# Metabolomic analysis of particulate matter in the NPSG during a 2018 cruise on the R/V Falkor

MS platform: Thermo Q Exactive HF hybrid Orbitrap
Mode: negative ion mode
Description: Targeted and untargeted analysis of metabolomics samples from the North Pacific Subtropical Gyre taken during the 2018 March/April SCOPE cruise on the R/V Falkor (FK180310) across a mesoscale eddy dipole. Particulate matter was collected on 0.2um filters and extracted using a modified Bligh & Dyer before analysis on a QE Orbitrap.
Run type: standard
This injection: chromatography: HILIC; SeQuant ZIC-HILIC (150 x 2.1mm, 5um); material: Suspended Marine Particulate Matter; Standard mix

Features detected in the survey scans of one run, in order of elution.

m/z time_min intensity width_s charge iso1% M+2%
96.969 15.10 9.4e4 5 - - -
88.987 15.12 1.6e5 27 - - -
78.918 15.13 1.2e5 15 - - -
118.040 15.16 5.5e5 12 - - -
131.035 15.16 5.1e5 17 - - -
130.040 15.16 4.1e5 11 - - -
159.067 15.16 3.1e5 15 - - -
160.051 15.16 1.9e5 24 - - -
119.024 15.16 1.4e5 13 - - -
157.000 15.16 1.1e5 29 - - -
184.062 15.16 8.0e4 15 - - -
92.024 15.18 5.4e5 14 - - -
136.051 15.18 5.4e5 11 - - -
163.062 15.18 4.9e5 16 - - -
122.035 15.18 4.8e5 5 - - -
157.051 15.18 4.2e5 7 - - -
95.024 15.18 3.9e5 4 - - -
110.035 15.18 3.4e5 14 - - -
93.008 15.18 2.5e5 8 - - -
90.009 15.18 2.4e5 6 - - -
137.035 15.18 1.9e5 5 - - -
177.077 15.18 1.6e5 17 - - -
116.024 15.18 1.5e5 13 - - -
114.019 15.18 1.5e5 16 - - -
146.035 15.18 1.2e5 14 - - -
110.043 15.18 1.1e5 15 - - -
205.072 15.18 1.1e5 22 - - -
96.911 15.18 9.2e4 9 - - -
213.089 15.18 7.9e4 5 - - -
150.030 15.18 7.8e4 8 - - -
75.008 15.21 1.8e5 133 - - -
157.015 15.21 1.5e5 8 - - -
161.046 15.21 1.5e5 13 - - -
198.078 15.21 1.2e5 27 - - -
96.008 15.21 1.2e5 24 - - -
200.094 15.21 1.1e5 7 - - -
187.958 15.21 1.0e5 22 - - -
201.077 15.21 1.0e5 6 - - -
185.082 15.21 9.6e4 15 - - -
174.066 15.21 8.3e4 7 - - -
186.958 15.22 1.4e5 22 - - -
134.984 15.22 1.0e5 18 - - -
129.091 15.22 1.0e5 25 - - -
134.985 15.22 9.4e4 12 - - -
61.027 15.24 2.5e5 23 - - -
249.970 15.24 1.4e5 16 - - -
311.398 15.24 1.0e5 10 - - -
199.170 15.25 1.7e5 203 - - -
96.969 15.25 1.1e5 24 - - -
120.019 15.25 1.0e5 8 - - -
192.972 15.27 5.4e5 288 - - -
125.035 15.28 2.5e5 14 - - -
134.071 15.28 1.2e5 16 - - -
82.029 15.30 5.3e5 6 - - -
148.051 15.30 4.6e5 21 - - -
65.997 15.30 3.3e5 19 - - -
111.055 15.30 2.9e5 7 - - -
99.019 15.30 1.8e5 14 - - -
100.039 15.30 1.3e5 17 - - -
139.050 15.30 1.1e5 12 - - -
96.056 15.30 1.1e5 5 - - -
113.034 15.30 1.0e5 16 - - -
107.037 15.30 1.0e5 9 - - -
101.034 15.30 9.2e4 13 - - -
97.040 15.31 1.8e5 6 - - -
208.949 15.31 1.2e5 30 - - -
108.019 15.33 2.0e5 9 - - -
165.077 15.33 8.1e4 6 - - -
96.976 15.34 9.9e4 10 - - -
128.034 15.34 8.5e4 7 - - -
198.955 15.34 8.1e4 13 - - -
124.051 15.36 2.8e5 7 - - -
61.009 15.37 1.5e5 19 - - -
311.897 15.37 7.4e4 7 - - -
191.975 15.40 4.8e5 303 - - -
61.004 15.40 1.6e5 12 - - -
156.942 15.42 9.7e4 10 - - -
207.953 15.42 9.4e4 14 - - -
60.870 15.43 5.8e5 17 - - -
60.967 15.43 4.2e5 6 - - -
65.013 15.45 4.3e5 5 - - -
348.870 15.45 1.2e5 13 - - -
157.000 15.45 1.1e5 18 - - -
60.977 15.46 1.5e5 35 - - -
96.008 15.46 8.8e4 4 - - -
203.093 15.46 7.1e4 5 - - -
134.035 15.48 4.4e5 21 - - -
146.035 15.48 1.4e5 18 - - -
134.987 15.48 8.1e4 10 - - -
142.962 15.48 8.0e4 5 - - -
87.044 15.49 1.9e5 11 - - -
227.327 15.49 1.7e5 42 - - -
99.044 15.49 1.3e5 21 - - -
220.944 15.49 1.3e5 6 - - -
135.970 15.49 9.5e4 9 - - -
202.073 15.51 1.0e5 8 - - -
158.046 15.51 7.7e4 9 - - -
61.009 15.52 1.5e5 16 - - -
60.974 15.54 1.4e5 22 - - -
89.013 15.54 1.2e5 16 - - -
171.138 15.54 9.8e4 41 - - -
161.082 15.54 8.8e4 29 - - -
156.942 15.55 1.2e5 5 - - -
96.910 15.57 1.1e5 9 - - -
194.969 15.57 7.0e4 9 - - -
80.964 15.58 3.5e5 16 - - -
83.993 15.58 1.0e5 14 - - -
134.984 15.58 9.7e4 14 - - -
100.039 15.60 1.3e5 16 - - -
198.956 15.60 9.9e4 7 - - -
161.046 15.63 1.7e5 17 - - -
213.089 15.63 1.4e5 15 - - -
89.023 15.63 1.0e5 6 - - -
348.870 15.63 8.8e4 7 - - -
120.056 15.66 5.9e5 20 - - -
118.040 15.66 5.1e5 10 - - -
133.040 15.66 2.4e5 8 - - -
147.067 15.66 2.4e5 19 - - -
90.009 15.66 2.3e5 18 - - -
172.062 15.66 2.1e5 6 - - -
146.071 15.66 1.9e5 19 - - -
116.024 15.66 1.6e5 17 - - -
80.916 15.66 1.3e5 46 - - -
201.078 15.66 1.3e5 14 - - -
216.089 15.66 1.3e5 16 - - -
205.072 15.66 1.2e5 8 - - -
225.089 15.66 9.0e4 17 - - -
187.062 15.68 2.1e5 11 - - -
160.051 15.68 1.7e5 7 - - -
158.007 15.68 9.8e4 15 - - -
60.967 15.69 4.2e5 10 - - -
96.976 15.69 8.4e4 10 - - -
105.045 15.71 5.9e5 15 - - -
122.035 15.71 5.7e5 14 - - -
82.040 15.71 5.6e5 5 - - -
95.024 15.71 5.5e5 5 - - -
65.997 15.71 5.1e5 5 - - -
107.024 15.71 5.0e5 8 - - -
110.035 15.71 4.5e5 12 - - -
108.019 15.71 4.3e5 5 - - -
159.067 15.71 4.2e5 15 - - -
66.009 15.71 4.1e5 23 - - -
121.040 15.71 3.9e5 5 - - -
175.062 15.71 3.6e5 27 - - -
111.055 15.71 3.5e5 5 - - -
162.066 15.71 3.4e5 23 - - -
149.046 15.71 3.3e5 9 - - -
111.019 15.71 2.5e5 17 - - -
114.019 15.71 2.5e5 12 - - -
198.078 15.71 2.2e5 11 - - -
119.024 15.71 2.1e5 11 - - -
108.056 15.71 1.7e5 13 - - -
190.073 15.71 1.6e5 13 - - -
84.008 15.71 1.5e5 30 - - -
184.062 15.71 1.4e5 28 - - -
94.029 15.71 1.4e5 11 - - -
166.061 15.71 1.4e5 20 - - -
178.061 15.71 1.3e5 7 - - -
161.082 15.71 1.2e5 8 - - -
117.019 15.71 1.1e5 10 - - -
191.057 15.71 9.7e4 12 - - -
123.019 15.71 7.6e4 12 - - -
155.999 15.72 4.3e5 180 - - -
117.003 15.72 6.8e4 7 - - -
61.001 15.74 5.0e5 9 - - -
157.997 15.74 1.6e5 82 - - -
156.942 15.74 1.1e5 54 - - -
76.997 15.75 1.2e5 4 - - -
199.062 15.77 7.5e4 5 - - -
346.872 15.78 9.9e4 8 - - -
115.039 15.80 1.3e5 37 - - -
61.009 15.81 1.5e5 12 - - -
166.054 15.81 1.0e5 5 - - -
85.028 15.81 9.1e4 5 - - -
146.035 15.84 1.7e5 8 - - -
171.067 15.86 2.9e5 12 - - -
96.056 15.86 1.2e5 17 - - -
133.040 15.86 1.1e5 9 - - -
60.870 15.87 5.8e5 20 - - -
216.089 15.87 1.5e5 21 - - -
161.046 15.87 1.1e5 9 - - -
116.024 15.87 1.1e5 8 - - -
174.067 15.87 9.1e4 11 - - -
135.944 15.90 3.6e5 116 - - -
136.939 15.90 1.5e5 14 - - -
61.017 15.92 5.5e5 10 - - -
150.066 15.92 4.0e5 28 - - -
152.046 15.92 1.8e5 9 - - -
60.974 15.92 1.5e5 18 - - -
198.078 15.92 1.5e5 9 - - -
150.030 15.92 1.5e5 8 - - -
108.056 15.92 1.3e5 8 - - -
121.028 15.92 1.2e5 9 - - -
166.061 15.92 1.2e5 9 - - -
140.046 15.92 1.1e5 8 - - -
123.019 15.92 1.1e5 7 - - -
178.061 15.92 8.7e4 8 - - -
230.954 15.92 8.0e4 9 - - -
60.967 15.93 6.4e5 6 - - -
61.017 15.93 4.3e5 7 - - -
